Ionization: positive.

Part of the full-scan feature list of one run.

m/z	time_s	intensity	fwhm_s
266.061	457	1.1e2	7
714.397	458	6.0e2	5
295.224	458	5.5e2	7
353.229	458	3.4e2	8
277.214	458	3.3e2	9
195.136	458	3.2e2	8
717.406	458	2.3e2	5
149.132	458	1.4e2	8
296.231	458	1.2e2	8
385.168	458	1.1e2	8
387.170	458	7.7e1	8
598.310	458	2.6e2	4
599.318	458	1.7e2	4
213.148	458	7.7e1	7
197.149	460	1.0e2	5
238.067	463	1.3e2	8
179.140	464	4.6e2	8
482.231	464	3.9e2	5
161.130	464	3.5e2	8
197.154	464	1.4e2	9
269.085	464	1.1e2	8
485.241	464	8.8e1	5
549.303	479	3.1e2	11
301.251	479	1.0e2	9
567.317	480	1.5e2	3
638.239	480	9.9e1	10
158.961	498	1.3e2	126
111.020	507	9.6e1	4
141.960	531	7.5e1	33
404.206	550	1.8e2	5
466.223	550	1.0e2	11
432.236	550	2.6e2	15
790.372	550	8.4e1	5
387.175	551	1.2e3	13
105.070	551	1.8e2	13
418.222	551	1.4e2	13
409.164	551	1.3e2	14
121.065	551	1.1e2	12
474.248	551	1.0e2	8
267.122	552	8.4e1	13
